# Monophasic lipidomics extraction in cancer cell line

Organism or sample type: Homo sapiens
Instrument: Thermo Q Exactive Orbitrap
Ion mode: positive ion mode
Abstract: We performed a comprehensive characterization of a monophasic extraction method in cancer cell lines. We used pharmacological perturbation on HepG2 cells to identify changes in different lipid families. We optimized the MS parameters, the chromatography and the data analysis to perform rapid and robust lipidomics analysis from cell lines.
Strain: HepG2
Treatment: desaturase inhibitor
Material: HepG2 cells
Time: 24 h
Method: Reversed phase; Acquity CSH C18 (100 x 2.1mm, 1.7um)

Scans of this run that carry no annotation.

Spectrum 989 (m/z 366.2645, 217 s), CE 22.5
        MZ  Intensity
---------------------
    88.112        100

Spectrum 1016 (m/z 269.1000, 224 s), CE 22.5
        MZ  Intensity
---------------------
   116.143         11
   155.837          1
   172.096          1
   218.172          1
   251.201          1
   262.205          1
   269.099        100

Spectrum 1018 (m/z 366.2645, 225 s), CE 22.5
        MZ  Intensity
---------------------
    88.112        100

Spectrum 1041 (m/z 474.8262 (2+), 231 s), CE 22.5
        MZ  Intensity
---------------------
    88.112          6
    91.232          9
    91.238          7
   102.128          4
   278.877         19
   296.882         19
   358.838         27
   362.188         52
   376.849        100
   394.858          5
   418.251         51
   419.255          5

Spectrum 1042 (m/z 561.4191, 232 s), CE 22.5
        MZ  Intensity
---------------------
    88.112        100

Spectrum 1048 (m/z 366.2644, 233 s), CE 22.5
        MZ  Intensity
---------------------
    88.112        100

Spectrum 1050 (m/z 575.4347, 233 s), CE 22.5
        MZ  Intensity
---------------------
   102.128        100

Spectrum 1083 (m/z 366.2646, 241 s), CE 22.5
        MZ  Intensity
---------------------
    88.112        100

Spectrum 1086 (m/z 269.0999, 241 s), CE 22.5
        MZ  Intensity
---------------------
   116.143         10
   241.068          1
   246.006          1
   269.099        100

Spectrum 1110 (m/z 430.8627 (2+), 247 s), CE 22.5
        MZ  Intensity
---------------------
    88.112         12
    91.235         48
   102.128         15
   121.355          9
   148.649          8
   154.393          8
   167.071          8
   234.908         14
   252.918        100
   270.929         43
   272.863         12
   311.293         11
   332.885         78
   350.894         81

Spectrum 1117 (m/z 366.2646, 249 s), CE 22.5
        MZ  Intensity
---------------------
    88.112        100

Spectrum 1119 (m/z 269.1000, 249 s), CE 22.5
        MZ  Intensity
---------------------
    54.049          1
   116.143         12
   201.861          1
   228.234          1
   251.199          1
   269.099        100

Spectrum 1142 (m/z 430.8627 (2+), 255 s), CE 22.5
        MZ  Intensity
---------------------
    88.112         22
    91.231         10
    91.237         16
   102.127         12
   161.807          5
   234.908         23
   252.919        100
   270.928         36
   272.863          8
   299.714          5
   332.885         81
   350.895         63
   563.612          7
   653.502          7

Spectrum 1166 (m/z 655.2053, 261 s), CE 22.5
        MZ  Intensity
---------------------
   102.128        100
   112.065         76
   170.849         81
   173.867         74
   260.228         85
   482.674         87
   564.299         78
   649.323         90

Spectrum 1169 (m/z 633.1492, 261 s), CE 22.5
        MZ  Intensity
---------------------
   224.064          7
   225.062          7
   226.063          4
   356.069          6
   357.070         30
   358.068         40
   359.066         17
   360.068         12
   362.025          4
   373.098          6
   374.101         13
   375.095          5
   436.789          7
   633.150        100

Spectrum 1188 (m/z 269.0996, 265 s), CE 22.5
        MZ  Intensity
---------------------
    88.016          1
   116.143         10
   134.990          1
   149.023          1
   269.099        100

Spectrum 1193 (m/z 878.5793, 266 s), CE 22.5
        MZ  Intensity
---------------------
   157.008         10
   382.970         11
   398.350         10
   415.174         67
   431.142         10
   471.236         47
   519.714         11
   527.301        100
   550.099         14
   563.226         35
   581.233         40
   637.296         21
   675.347         15
   731.407         14

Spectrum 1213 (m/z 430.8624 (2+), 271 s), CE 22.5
        MZ  Intensity
---------------------
    88.112         11
    91.233         11
   102.127          9
   199.245          6
   229.887          6
   234.909         33
   252.918        100
   270.929         43
   272.865          7
   273.932          6
   332.885         83
   350.896         87
   587.417          7
   776.047          7

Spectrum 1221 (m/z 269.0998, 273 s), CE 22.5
        MZ  Intensity
---------------------
    83.988          1
   110.130          1
   116.143         14
   190.175          1
   269.099        100

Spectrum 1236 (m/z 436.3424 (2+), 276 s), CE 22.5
        MZ  Intensity
---------------------
    71.086         25
    91.233         10
   109.172          6
   113.132          7
   149.023        100
   163.610          6
   167.034         47
   178.070          6
   230.459          7
   279.160          7
   335.084          6
   641.703          6
   706.410          6
   851.129          6

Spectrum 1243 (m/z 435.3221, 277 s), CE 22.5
        MZ  Intensity
---------------------
    58.538         34
    65.477         35
    75.399         33
    91.234        100
   112.232         36
   113.507         42
   113.607         38
   130.953         37
   149.024         57
   229.437         43
   407.838         43

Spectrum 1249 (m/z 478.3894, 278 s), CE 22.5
        MZ  Intensity
---------------------
    88.112        100

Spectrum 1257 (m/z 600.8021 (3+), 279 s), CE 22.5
        MZ  Intensity
---------------------
   199.871          3
   230.547          3
   284.887          4
   288.560          4
   290.870          3
   386.837         16
   404.847        100
   518.965          4
   547.508          4
   766.554          5

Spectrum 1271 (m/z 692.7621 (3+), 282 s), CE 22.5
        MZ  Intensity
---------------------
   152.236          4
   295.508          5
   377.054          5
   380.822         11
   398.832        100
   414.270          8
   478.801          9
   496.809         63
   526.330          5
   921.777          6
  1157.413          7

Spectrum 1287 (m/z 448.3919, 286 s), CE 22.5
        MZ  Intensity
---------------------
   164.083          8
   165.091         14
   430.380        100

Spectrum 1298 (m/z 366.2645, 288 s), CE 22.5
        MZ  Intensity
---------------------
    88.112        100

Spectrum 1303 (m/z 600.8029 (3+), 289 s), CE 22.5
        MZ  Intensity
---------------------
   265.612          3
   386.838         15
   404.847        100
   413.460          3
   480.679          4
   484.808          4
   502.822          7
   504.288          4
   525.609          3
   766.064          5
   902.678          5
   997.011          4
  1366.566          5
  1492.841          5

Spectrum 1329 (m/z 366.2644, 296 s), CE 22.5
        MZ  Intensity
---------------------
    88.112        100

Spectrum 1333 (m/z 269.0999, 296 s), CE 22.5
        MZ  Intensity
---------------------
    52.941          1
    60.047          1
    71.917          1
   116.143         10
   176.193          1
   185.007          1
   241.804          1
   251.199          1
   269.099        100

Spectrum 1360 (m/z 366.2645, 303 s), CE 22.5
        MZ  Intensity
---------------------
    88.112        100

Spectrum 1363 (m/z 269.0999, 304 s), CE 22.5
        MZ  Intensity
---------------------
    50.941          1
    84.955          1
   116.143         11
   149.023          1
   269.099        100

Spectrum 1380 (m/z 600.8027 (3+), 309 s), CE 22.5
        MZ  Intensity
---------------------
   133.086          3
   206.742          3
   284.888          4
   386.836         23
   404.847        100
   502.825          5
   610.201          3
   767.423          4
   887.214          4

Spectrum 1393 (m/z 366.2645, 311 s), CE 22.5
        MZ  Intensity
---------------------
    88.112        100

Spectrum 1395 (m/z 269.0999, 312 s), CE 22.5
        MZ  Intensity
---------------------
   105.079          1
   116.143          9
   177.079          1
   178.089          1
   251.199          1
   269.099        100

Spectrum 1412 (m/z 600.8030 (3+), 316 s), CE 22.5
        MZ  Intensity
---------------------
   355.527          3
   367.423          3
   368.831          3
   386.839         17
   404.847        100
   435.833          4
   502.827          4
  1050.042          4
  1217.957          5

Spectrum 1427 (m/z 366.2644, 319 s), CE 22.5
        MZ  Intensity
---------------------
    88.112        100

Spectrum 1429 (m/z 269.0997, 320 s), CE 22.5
        MZ  Intensity
---------------------
    56.075          1
   116.143         11
   251.200          2
   269.099        100

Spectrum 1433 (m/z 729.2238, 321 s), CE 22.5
        MZ  Intensity
---------------------
    72.913         83
    88.112        100
   137.124         65
   162.022         58
   174.813         75
   246.000         82
   532.584         80

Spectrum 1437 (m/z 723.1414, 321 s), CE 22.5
        MZ  Intensity
---------------------
    53.082         35
    65.087         37
    66.020         38
    88.017         63
    99.958         42
   118.970         41
   172.162         45
   213.208         49
   280.924         52
   282.058         49
   344.864         47
   512.800         47
   723.134        100

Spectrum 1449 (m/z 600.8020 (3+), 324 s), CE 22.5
        MZ  Intensity
---------------------
   284.889          5
   352.078          4
   386.837         22
   404.847        100
   415.252          4
   450.204          4
   484.824          4
   502.825          6
   644.941          4
   732.581          4
   844.581          4
  1087.839          5
  1138.817          4
  1764.297          5

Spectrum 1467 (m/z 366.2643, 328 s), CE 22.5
        MZ  Intensity
---------------------
    88.112        100

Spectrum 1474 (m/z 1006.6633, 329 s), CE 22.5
        MZ  Intensity
---------------------
   377.195         40
   415.175         43
   471.237         26
   487.195         76
   525.248         24
   527.301         32
   543.260         43
   599.322         37
   635.250         84
   653.260        100
   691.307         52
   709.316         38
   731.412         21
   747.367         27

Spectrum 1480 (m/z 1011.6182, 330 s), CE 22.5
        MZ  Intensity
---------------------
    74.969          1
    86.977          2
    88.016          2
   125.079          2
   226.843          1
   315.352          2
   399.980          2
   534.030          2
   687.906          2
   804.803          2
   849.695          2
   958.195          2
   971.563          2
  1011.617        100

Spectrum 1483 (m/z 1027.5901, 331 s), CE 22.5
        MZ  Intensity
---------------------
    83.883          3
   117.885          4
   147.171          3
   172.830          3
   339.030          4
   409.243          4
   558.686          5
  1027.590        100

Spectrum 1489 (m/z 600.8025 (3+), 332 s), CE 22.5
        MZ  Intensity
---------------------
   386.838         18
   404.847        100
   502.824          5
   537.948          3

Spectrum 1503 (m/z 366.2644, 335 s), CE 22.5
        MZ  Intensity
---------------------
    88.112        100

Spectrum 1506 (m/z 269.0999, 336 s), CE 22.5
        MZ  Intensity
---------------------
   115.986          1
   116.143          9
   120.038          1
   223.899          1
   269.099        100

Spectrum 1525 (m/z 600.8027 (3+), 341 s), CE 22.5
        MZ  Intensity
---------------------
   164.930          3
   284.890          5
   313.485          3
   386.839         15
   404.847        100
   415.256          4
   502.825          6
   507.538          3
  1255.008          4

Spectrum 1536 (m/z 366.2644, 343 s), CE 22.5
        MZ  Intensity
---------------------
    88.112        100

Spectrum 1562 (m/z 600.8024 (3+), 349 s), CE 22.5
        MZ  Intensity
---------------------
   284.890          3
   386.837         18
   404.438          3
   404.847        100
   415.254          3
   469.952          3
   502.826          5
   585.419          3
   667.036          3
  1240.048          4
  1671.737          4

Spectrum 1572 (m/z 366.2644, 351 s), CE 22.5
        MZ  Intensity
---------------------
    88.112        100

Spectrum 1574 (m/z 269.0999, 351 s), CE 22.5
        MZ  Intensity
---------------------
   103.103          1
   116.143         14
   149.023          1
   156.815          1
   219.122          1
   236.055          1
   269.099        100

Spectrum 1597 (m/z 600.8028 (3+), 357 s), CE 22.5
        MZ  Intensity
---------------------
   284.888          3
   386.836         21
   404.847        100
   404.900          4
   502.825          4

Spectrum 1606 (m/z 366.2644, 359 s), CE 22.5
        MZ  Intensity
---------------------
    88.112        100

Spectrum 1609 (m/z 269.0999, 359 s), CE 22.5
        MZ  Intensity
---------------------
    88.924          1
   108.875          1
   116.143          9
   149.023          1
   180.049          1
   199.927          1
   251.200          1
   269.099        100

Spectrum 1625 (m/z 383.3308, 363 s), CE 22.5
        MZ  Intensity
---------------------
   124.136          3
   142.948         13
   164.930         77
   244.895          5
   252.182          3
   253.195          4
   262.907         19
   266.878         55
   268.002          3
   271.205         45
   284.888         80
   383.331        100

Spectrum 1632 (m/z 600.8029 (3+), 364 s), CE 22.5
        MZ  Intensity
---------------------
   244.363          3
   284.889          6
   386.835         28
   404.847        100
   415.252          4
   502.823         12
   529.271          3
   535.857          4
   722.420          4
   823.758          3
  1147.044          4
  1476.283          4
  1514.574          4
  1771.178          6

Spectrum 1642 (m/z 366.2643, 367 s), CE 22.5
        MZ  Intensity
---------------------
    88.112        100

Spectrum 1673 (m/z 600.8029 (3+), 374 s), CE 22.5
        MZ  Intensity
---------------------
   284.890          5
   330.319          3
   368.831          3
   386.838         12
   404.847        100
   502.826          5
   575.469          4
   986.503          3
   992.529          4
  1194.274          4
  1375.301          5
  1392.364          4

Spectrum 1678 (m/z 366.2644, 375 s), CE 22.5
        MZ  Intensity
---------------------
    88.112        100
